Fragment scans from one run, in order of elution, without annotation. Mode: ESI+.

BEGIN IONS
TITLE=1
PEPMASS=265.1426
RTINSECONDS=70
265.1431 100
95.0876 33
247.0575 28
205.1026 25
158.0272 25
196.9180 24
123.1202 23
177.1275 23
169.0437 23
160.9823 22
END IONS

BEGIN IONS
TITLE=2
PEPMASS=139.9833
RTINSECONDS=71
139.9830 100
116.9673 29
123.0441 26
97.0643 21
98.9565 21
101.0090 21
95.9745 20
121.0740 19
127.9635 18
113.0956 16
END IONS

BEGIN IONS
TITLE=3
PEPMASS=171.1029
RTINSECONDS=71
109.1030 100
171.1034 93
111.0489 90
111.0762 78
127.9860 78
134.9397 73
140.0421 72
149.0153 72
113.1030 67
109.0676 66
END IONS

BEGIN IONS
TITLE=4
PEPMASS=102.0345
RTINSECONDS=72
79.0201 100
87.9970 73
97.0280 71
86.0277 67
88.0223 67
84.9616 57
83.1046 27
91.0858 26
79.0964 15
END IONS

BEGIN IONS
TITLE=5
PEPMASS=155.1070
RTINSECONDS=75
155.1084 100
144.0413 43
136.9283 40
95.0514 39
93.0715 36
122.9933 35
114.0882 34
114.9689 33
137.0609 33
99.0406 33
END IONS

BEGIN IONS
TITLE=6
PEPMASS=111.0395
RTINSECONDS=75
99.0169 100
88.0268 99
106.0145 67
99.0387 31
90.0037 13
END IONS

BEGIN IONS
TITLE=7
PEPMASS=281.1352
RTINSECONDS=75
149.0274 100
195.0450 58
230.0466 58
150.0265 54
208.0942 52
221.0817 51
107.0877 50
220.0948 50
169.1962 49
247.1324 48
END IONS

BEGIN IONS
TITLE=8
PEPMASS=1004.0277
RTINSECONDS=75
943.9890 100
500.2509 42
133.1031 41
501.1628 31
633.9119 31
720.5225 31
776.4180 30
560.4201 30
944.9973 26
337.1295 26
END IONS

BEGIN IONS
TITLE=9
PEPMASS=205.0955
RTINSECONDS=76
188.0721 100
146.0609 45
105.0343 32
201.2093 27
186.0447 26
195.1338 26
165.0917 26
144.9929 23
164.9411 22
114.9839 22
END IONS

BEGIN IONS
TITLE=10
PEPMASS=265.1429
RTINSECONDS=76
265.1426 100
249.1413 41
85.0972 36
163.0013 36
204.1158 34
249.1900 32
194.9922 31
151.1511 28
247.2262 27
242.0399 26
END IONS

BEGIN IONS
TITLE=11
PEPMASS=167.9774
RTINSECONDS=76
167.9775 100
141.0579 15
120.9799 13
116.9649 12
85.0642 11
109.0282 11
143.9960 11
98.9544 10
151.0925 10
104.0261 10
END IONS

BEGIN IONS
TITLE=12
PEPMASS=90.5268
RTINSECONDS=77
88.0239 100
90.5278 37
79.0169 34
END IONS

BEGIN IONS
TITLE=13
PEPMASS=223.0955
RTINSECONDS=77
223.0993 100
162.0889 47
181.0862 40
180.9498 37
161.0680 36
180.0444 32
154.9880 31
165.0560 31
199.0411 31
154.9385 30
END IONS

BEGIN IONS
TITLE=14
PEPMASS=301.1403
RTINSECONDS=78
301.1376 100
83.0865 31
241.1716 31
258.2492 28
241.0913 25
244.0855 25
159.0735 25
229.0738 24
241.1124 24
157.0216 23
END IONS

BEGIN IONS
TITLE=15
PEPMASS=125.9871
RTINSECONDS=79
84.9605 100
109.0643 86
107.0918 52
99.0011 44
END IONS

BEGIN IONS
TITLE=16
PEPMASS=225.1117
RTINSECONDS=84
225.1095 100
212.9517 92
198.9962 67
151.1096 62
141.1004 60
184.9698 55
191.1417 54
205.0343 54
147.1164 54
208.1431 54
END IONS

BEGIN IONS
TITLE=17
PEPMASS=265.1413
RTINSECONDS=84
265.1434 100
182.9073 47
121.0674 38
159.0885 38
207.0718 37
247.0763 37
249.1461 37
95.0987 36
161.1336 36
200.0661 36
END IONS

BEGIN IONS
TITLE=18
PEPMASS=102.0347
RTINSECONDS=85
79.0191 100
96.9919 50
88.0226 47
99.8893 26
END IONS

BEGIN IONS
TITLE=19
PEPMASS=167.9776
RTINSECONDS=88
167.9774 100
144.9621 66
84.9616 44
123.0816 36
137.0355 34
139.1168 26
109.0677 24
126.9513 24
125.0657 23
143.9962 22
END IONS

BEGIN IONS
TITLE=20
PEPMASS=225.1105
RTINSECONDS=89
225.1134 100
177.0984 63
139.1098 62
154.9906 55
149.0960 54
135.0866 53
160.9773 52
166.1306 51
209.1540 50
98.9695 48
END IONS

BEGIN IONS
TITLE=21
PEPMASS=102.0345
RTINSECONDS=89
88.0250 100
79.0202 32
97.0311 32
84.9653 17
END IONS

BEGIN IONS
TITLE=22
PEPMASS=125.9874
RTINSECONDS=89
84.9579 100
97.0409 88
81.0425 85
97.1055 84
110.9798 74
85.0606 70
107.0631 66
END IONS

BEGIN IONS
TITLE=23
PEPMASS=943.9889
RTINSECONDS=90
943.9819 100
713.0877 39
584.9534 31
625.9990 30
805.9536 29
549.2060 29
249.1368 28
750.5365 28
744.8125 27
659.9671 24
END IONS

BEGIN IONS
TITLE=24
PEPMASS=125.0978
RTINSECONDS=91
84.9585 100
81.0336 64
83.0521 63
90.0189 59
97.0663 55
107.0837 34
END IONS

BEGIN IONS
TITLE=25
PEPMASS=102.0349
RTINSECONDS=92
79.0196 100
88.0235 90
97.0075 52
84.9608 48
82.0244 43
100.0323 37
78.9162 27
78.9709 7
END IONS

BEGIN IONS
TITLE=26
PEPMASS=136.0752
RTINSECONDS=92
136.0747 100
88.0250 55
108.9950 35
97.9890 33
END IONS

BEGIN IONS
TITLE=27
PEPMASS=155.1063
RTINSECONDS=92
155.1090 100
152.0617 48
95.0826 46
109.1013 43
135.0275 41
129.0971 40
92.0178 37
113.9609 36
108.9950 34
113.9799 34
END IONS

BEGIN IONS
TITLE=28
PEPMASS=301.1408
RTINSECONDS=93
301.1379 100
285.2794 42
141.0862 40
101.0629 38
259.0261 38
258.2524 34
241.0450 33
243.0461 33
259.0997 33
273.1113 33
END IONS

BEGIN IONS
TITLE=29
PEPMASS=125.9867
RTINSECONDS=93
107.0877 100
107.9514 94
END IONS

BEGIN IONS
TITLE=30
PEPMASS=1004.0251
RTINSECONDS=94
943.9978 100
944.9938 52
748.6964 45
205.1026 44
704.6187 43
183.1009 42
680.9942 40
777.7650 37
349.1974 35
589.6069 34
END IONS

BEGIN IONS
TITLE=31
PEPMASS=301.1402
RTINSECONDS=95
301.1374 100
258.2590 58
184.1031 57
281.1499 53
267.9908 52
188.1141 49
203.1118 49
229.0349 48
143.1101 48
267.2039 47
END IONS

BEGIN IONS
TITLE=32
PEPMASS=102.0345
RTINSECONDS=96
88.0237 100
79.0168 40
102.0346 32
97.0311 29
82.0208 24
84.9598 21
99.8774 5
END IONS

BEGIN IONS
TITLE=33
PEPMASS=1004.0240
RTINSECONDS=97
943.9971 100
945.9999 51
266.0189 38
867.9177 38
311.0591 33
436.8371 32
183.1036 32
758.0324 31
556.0052 31
634.9236 31
END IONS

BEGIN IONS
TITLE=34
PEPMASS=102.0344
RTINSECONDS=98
79.0173 100
79.9793 62
100.0303 52
88.0226 51
91.0282 50
END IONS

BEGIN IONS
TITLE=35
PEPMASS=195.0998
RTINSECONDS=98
136.0752 100
195.1012 58
183.0793 50
107.0715 47
135.0459 46
175.0276 45
125.0677 41
167.9752 41
121.0258 40
163.0850 39
END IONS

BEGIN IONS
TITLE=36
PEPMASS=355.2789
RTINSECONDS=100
355.2780 100
125.1345 49
297.1307 45
114.0925 44
336.2761 41
249.0708 38
309.2386 38
141.0933 36
181.0541 35
130.9969 34
END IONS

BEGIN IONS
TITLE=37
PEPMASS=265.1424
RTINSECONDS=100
265.1389 100
249.1461 41
163.0039 29
247.1407 28
213.0271 27
155.1118 27
85.1027 26
171.1204 26
244.0327 26
209.1194 25
END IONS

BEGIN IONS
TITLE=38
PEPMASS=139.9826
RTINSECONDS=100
139.9825 100
100.0403 19
98.9833 17
97.9693 17
121.0608 16
118.0525 16
126.9602 16
125.0367 15
116.9671 15
107.0240 14
END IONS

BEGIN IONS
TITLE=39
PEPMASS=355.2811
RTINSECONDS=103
355.2825 100
251.0701 36
180.9712 34
235.0853 31
240.0984 30
338.2731 30
319.1791 29
334.2049 29
299.1388 27
163.0419 26
END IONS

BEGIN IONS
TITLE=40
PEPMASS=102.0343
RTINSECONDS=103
88.0239 100
100.0343 96
90.5276 76
99.5326 49
79.5196 38
82.5347 35
88.5237 31
81.5210 29
91.5417 29
END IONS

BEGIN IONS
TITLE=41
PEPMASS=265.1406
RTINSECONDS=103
265.1445 100
247.1280 27
111.1201 25
85.1004 24
242.0306 23
97.0956 22
165.1326 22
166.0920 22
83.0847 22
191.1130 22
END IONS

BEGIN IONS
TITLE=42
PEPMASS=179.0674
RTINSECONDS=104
107.0960 100
152.0593 78
161.0074 74
123.0793 68
133.9876 68
137.0750 66
132.9977 60
95.9720 59
125.0945 59
111.0447 58
END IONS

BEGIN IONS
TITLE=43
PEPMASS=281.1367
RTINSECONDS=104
281.1347 100
129.0700 68
198.0047 68
93.0735 67
169.1212 64
177.1433 64
222.1020 64
151.0388 63
265.0665 63
259.0357 62
END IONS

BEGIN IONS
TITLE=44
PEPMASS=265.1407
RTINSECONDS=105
225.1075 100
265.1395 88
205.0837 54
83.0213 53
109.1004 50
219.0933 50
98.9873 47
185.0212 46
172.0886 45
95.0826 44
END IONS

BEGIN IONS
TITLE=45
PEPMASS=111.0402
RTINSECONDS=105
87.0034 100
99.0169 47
79.0187 47
100.0145 47
111.0426 46
97.0330 41
93.0716 38
END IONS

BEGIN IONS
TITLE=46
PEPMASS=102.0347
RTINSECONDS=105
88.0236 100
79.0198 74
97.0291 44
91.0307 42
100.0326 31
END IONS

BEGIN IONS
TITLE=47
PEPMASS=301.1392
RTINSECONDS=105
301.1372 100
95.0516 31
109.0988 31
125.0589 29
149.1343 29
258.2540 29
259.0280 27
258.9846 27
124.1225 26
261.1100 26
END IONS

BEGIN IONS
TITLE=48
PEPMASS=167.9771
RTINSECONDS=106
167.9779 100
84.9615 51
149.9732 35
125.9845 33
144.0676 29
124.0438 28
125.0589 26
143.9912 24
144.9973 24
108.0464 24
END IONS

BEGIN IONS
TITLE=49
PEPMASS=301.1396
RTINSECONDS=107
301.1379 100
258.2491 85
95.0535 38
205.2022 36
289.1086 36
274.7003 35
115.0905 31
283.1766 30
232.9959 30
109.0655 29
END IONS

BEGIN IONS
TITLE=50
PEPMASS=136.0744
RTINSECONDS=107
136.0734 100
107.0939 76
113.0268 65
95.0535 61
124.0915 53
108.0320 52
109.1029 52
126.9714 51
93.0753 41
END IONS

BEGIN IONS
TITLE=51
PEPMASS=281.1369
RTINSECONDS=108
281.1358 100
150.0289 62
200.0997 51
265.1384 51
257.1544 50
143.1051 48
181.0854 48
207.1431 47
101.0609 44
236.0890 44
END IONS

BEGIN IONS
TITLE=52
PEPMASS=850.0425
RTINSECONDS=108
808.0049 100
245.9399 49
850.0506 38
809.0044 37
492.8528 34
583.5110 34
720.0793 34
368.9880 34
646.4663 33
259.0483 32
END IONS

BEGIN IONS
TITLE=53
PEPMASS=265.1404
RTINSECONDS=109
95.0877 100
221.0632 95
216.9854 80
85.1026 71
149.1331 66
225.0387 66
139.0791 64
247.1260 62
249.1557 60
221.1903 59
END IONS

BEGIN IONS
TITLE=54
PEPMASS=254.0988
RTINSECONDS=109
254.1021 100
172.0968 83
85.1026 40
165.1351 40
115.0776 37
244.1288 37
222.0693 33
191.1058 32
237.1747 32
236.1654 31
END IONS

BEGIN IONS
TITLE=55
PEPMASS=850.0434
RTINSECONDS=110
808.0055 100
808.0815 55
810.0211 52
470.8516 35
665.5344 35
342.8587 34
661.2129 32
552.1161 31
428.6979 30
279.0601 29
END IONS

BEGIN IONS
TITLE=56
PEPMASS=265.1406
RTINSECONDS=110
265.1407 100
152.0862 74
153.0586 73
249.1503 69
109.1091 64
207.1804 60
185.1347 59
153.0807 58
105.0709 55
205.0798 54
END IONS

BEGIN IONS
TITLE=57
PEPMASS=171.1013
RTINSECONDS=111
132.0022 100
125.0967 98
155.1031 93
99.0485 75
161.0427 65
87.0429 62
147.9905 61
147.0488 59
107.0877 57
98.9872 55
END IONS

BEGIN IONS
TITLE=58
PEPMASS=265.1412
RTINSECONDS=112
265.1375 100
81.0688 32
149.9730 23
165.0944 22
249.1179 22
225.0627 22
142.9650 21
240.9926 21
95.0861 20
135.0829 20
END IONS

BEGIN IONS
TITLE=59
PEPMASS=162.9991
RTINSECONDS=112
85.0331 100
104.0424 94
142.0395 90
139.9813 87
143.9961 83
120.0829 82
122.0208 76
105.0323 54
125.9989 54
121.9736 53
END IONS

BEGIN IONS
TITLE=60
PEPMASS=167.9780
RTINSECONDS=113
167.9783 100
125.9875 35
126.9522 26
84.9597 26
96.0875 23
128.0197 23
137.0307 23
93.0715 22
135.0459 21
155.9820 21
END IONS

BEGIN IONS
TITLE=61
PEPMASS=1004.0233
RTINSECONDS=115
943.9907 100
459.1106 40
757.0583 38
863.6417 33
267.1711 33
778.8186 30
594.0465 27
559.7051 26
261.0682 25
337.0931 25
END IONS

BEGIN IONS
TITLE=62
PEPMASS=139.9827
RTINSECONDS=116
139.9824 100
116.9664 33
126.9618 27
121.9779 24
108.9535 21
98.9576 18
111.0824 17
123.0815 17
82.0280 16
97.0663 16
END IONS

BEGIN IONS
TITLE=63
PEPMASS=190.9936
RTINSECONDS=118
167.9784 100
130.0894 61
139.9871 52
149.9664 50
87.0457 43
168.9832 35
84.9634 34
151.9735 32
158.0596 32
105.9777 32
END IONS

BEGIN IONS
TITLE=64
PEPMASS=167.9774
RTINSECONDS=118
149.9632 100
167.9784 71
149.0219 46
126.9512 44
131.9749 34
147.0127 34
138.9855 32
151.0783 32
144.9626 29
153.1251 29
END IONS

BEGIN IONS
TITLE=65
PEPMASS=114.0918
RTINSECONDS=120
114.0919 100
90.0226 12
END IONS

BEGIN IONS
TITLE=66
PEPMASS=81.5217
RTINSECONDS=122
79.0187 100
END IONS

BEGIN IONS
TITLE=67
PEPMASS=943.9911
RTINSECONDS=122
944.0024 100
338.0355 19
749.4853 19
395.8436 18
717.6440 18
585.0732 17
597.0594 16
572.1192 16
305.0646 16
410.0898 16
END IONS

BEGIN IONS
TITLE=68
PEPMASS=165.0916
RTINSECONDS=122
124.0905 100
165.0895 68
109.1050 66
125.9911 66
83.0865 61
151.0461 60
158.0171 60
135.0852 55
114.0415 53
148.0559 48
END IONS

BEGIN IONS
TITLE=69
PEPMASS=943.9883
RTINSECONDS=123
943.9922 100
691.4926 35
258.0063 31
700.4135 31
275.0958 29
776.1686 27
741.3975 24
173.1364 24
846.0588 23
600.9807 22
END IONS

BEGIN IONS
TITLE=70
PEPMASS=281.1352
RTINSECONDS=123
149.0235 100
281.1345 78
151.0949 74
116.0972 59
221.0819 55
223.1252 52
223.0955 51
220.1331 48
256.8262 47
264.1641 44
END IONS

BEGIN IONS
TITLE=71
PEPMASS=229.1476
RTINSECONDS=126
169.0462 100
97.0701 60
208.1401 57
168.1015 56
110.1052 54
141.0896 52
198.1323 44
146.9355 43
99.0420 42
196.0207 42
END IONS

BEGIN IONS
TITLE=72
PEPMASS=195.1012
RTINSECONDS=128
195.1019 100
155.0695 56
177.1007 53
143.0527 52
95.0534 49
113.0648 49
170.9745 47
153.9550 43
113.9373 41
136.0688 41
END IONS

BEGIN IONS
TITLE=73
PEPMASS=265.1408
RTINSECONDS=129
265.1430 100
114.0668 26
101.9922 25
230.0886 25
195.1058 23
95.0842 22
165.0532 21
207.1001 21
186.9893 21
155.0002 20
END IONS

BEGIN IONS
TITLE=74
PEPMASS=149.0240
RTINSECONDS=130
149.0219 100
125.0477 27
87.0076 26
78.9991 25
137.0422 24
139.9831 21
131.0787 19
132.0021 19
124.9921 11
132.0295 9
END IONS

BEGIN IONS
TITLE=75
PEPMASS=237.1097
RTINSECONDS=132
237.1107 100
195.1006 57
158.0921 47
181.0541 44
206.0689 42
95.0855 38
155.0697 37
165.0918 34
176.0496 34
191.0263 34
END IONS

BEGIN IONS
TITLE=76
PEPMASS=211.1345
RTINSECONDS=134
99.0458 100
151.0143 91
192.0911 91
207.1432 91
165.0739 88
169.0850 83
203.0040 82
176.1524 81
211.1311 79
195.1199 78
END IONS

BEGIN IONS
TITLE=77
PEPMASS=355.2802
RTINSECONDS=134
355.2816 100
353.1985 88
297.2506 73
185.1185 62
213.0415 60
325.1056 53
136.9190 52
232.0138 50
153.0857 49
199.0943 49
END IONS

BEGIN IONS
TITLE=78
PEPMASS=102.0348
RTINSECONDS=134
88.0235 100
79.0192 57
97.0304 32
91.0269 18
80.0149 16
102.0365 14
83.0466 13
99.0011 8
END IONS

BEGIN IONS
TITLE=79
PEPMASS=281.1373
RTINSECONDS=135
281.1358 100
239.0879 59
223.0569 58
263.2296 58
223.0963 57
155.1092 53
212.0532 52
143.0529 51
201.0909 49
149.0215 47
END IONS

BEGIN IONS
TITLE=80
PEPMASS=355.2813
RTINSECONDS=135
355.2814 100
295.1942 43
209.0350 42
261.1645 42
99.0485 42
248.0051 39
183.0685 37
153.1324 35
267.0606 34
195.0644 31
END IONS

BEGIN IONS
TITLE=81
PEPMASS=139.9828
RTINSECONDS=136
139.9822 100
116.9664 76
98.9556 37
123.0844 33
80.9476 31
119.0546 30
113.0966 30
126.9602 27
95.0876 27
95.0477 26
END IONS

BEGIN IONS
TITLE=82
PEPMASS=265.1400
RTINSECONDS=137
265.1411 100
85.1033 34
159.1185 30
205.0787 28
119.0850 25
139.1143 20
176.1577 20
247.1355 20
123.1212 19
185.1374 19
END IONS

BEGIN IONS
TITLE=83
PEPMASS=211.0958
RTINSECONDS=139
195.1150 100
200.0464 73
147.0344 68
131.0697 65
182.1632 65
151.1044 60
199.0186 58
193.9914 57
135.0829 55
93.0734 54
END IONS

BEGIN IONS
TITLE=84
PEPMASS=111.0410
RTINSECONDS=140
79.0169 100
96.0085 91
99.0144 73
91.9854 33
99.9171 33
END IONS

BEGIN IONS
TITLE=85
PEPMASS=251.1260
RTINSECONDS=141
251.1282 100
99.0466 17
173.0999 16
191.0703 15
228.9866 15
226.0779 15
158.0272 14
234.1506 13
172.0970 13
229.0814 13
END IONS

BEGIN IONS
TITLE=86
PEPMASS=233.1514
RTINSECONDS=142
172.1025 100
217.1082 32
87.0504 26
121.1046 26
172.0527 24
233.1485 24
125.1012 23
181.0488 22
151.0364 20
152.1084 20
END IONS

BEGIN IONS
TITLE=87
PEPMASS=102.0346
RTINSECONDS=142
88.0232 100
79.0176 50
97.0291 45
91.0289 34
END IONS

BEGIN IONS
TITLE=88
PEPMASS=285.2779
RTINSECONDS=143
285.2812 100
125.0937 28
265.0665 28
277.1540 28
139.0745 26
267.2784 24
135.1268 24
179.0748 23
89.0613 23
97.1015 22
END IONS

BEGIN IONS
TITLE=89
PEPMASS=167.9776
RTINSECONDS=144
167.9780 100
124.0893 99
150.9654 99
116.0073 95
151.1121 87
123.0797 84
120.0502 83
109.0593 78
98.9556 75
151.0779 75
END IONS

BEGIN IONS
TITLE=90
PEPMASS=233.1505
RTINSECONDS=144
233.1534 100
172.1335 74
87.0460 57
172.0980 56
82.0730 49
154.0983 46
156.0565 43
115.0521 41
190.0467 41
189.0203 41
END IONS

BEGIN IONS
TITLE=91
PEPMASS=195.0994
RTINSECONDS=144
195.0962 100
167.9779 42
125.0642 33
170.9813 32
186.0909 29
136.0736 27
153.9474 26
133.0825 25
152.9333 25
182.0560 25
END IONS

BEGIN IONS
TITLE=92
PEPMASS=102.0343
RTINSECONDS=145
79.0193 100
88.0233 84
100.0343 57
91.0277 36
97.0310 25
END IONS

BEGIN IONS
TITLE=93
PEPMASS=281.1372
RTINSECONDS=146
281.1373 100
221.0827 46
162.0181 39
213.0300 38
201.0121 32
123.0848 30
233.0688 28
219.0639 27
200.8571 27
151.0290 26
END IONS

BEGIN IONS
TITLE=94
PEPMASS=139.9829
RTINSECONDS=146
139.9842 100
80.0523 41
82.0301 35
120.0328 30
116.9675 30
79.0222 28
121.0324 27
101.0190 26
113.9715 26
98.9569 26
END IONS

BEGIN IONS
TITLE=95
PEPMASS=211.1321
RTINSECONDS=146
211.1306 100
148.0583 74
149.9438 74
185.1240 72
151.0999 70
193.1227 70
159.0710 69
123.0882 65
188.0404 62
187.9695 58
END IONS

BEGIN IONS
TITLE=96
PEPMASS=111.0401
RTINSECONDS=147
87.0046 100
99.0176 59
83.0901 51
102.0346 49
78.0023 49
96.0115 41
108.0196 37
87.0615 28
88.0213 12
END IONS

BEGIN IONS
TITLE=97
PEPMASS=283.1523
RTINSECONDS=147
283.1498 100
281.1414 23
206.1631 19
163.1181 17
112.0862 16
215.0630 16
207.1033 16
223.0945 16
144.0939 15
243.1361 15
END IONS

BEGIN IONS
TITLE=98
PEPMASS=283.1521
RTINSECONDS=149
283.1527 100
223.0939 37
161.0982 21
184.0624 18
101.0629 17
141.9541 16
200.1363 16
264.8592 16
241.0202 16
263.1021 16
END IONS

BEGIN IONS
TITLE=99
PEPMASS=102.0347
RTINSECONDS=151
79.0181 100
97.0290 64
88.1219 18
END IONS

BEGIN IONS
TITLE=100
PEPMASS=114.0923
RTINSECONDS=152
114.0929 100
91.0060 19
93.6843 10
91.9281 10
END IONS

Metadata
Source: Homo sapiens
MS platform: maXis
Preparation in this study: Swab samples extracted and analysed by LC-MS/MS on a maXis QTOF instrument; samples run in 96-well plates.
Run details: material: skin of right hand
Title: Amazon skin and environmental samples
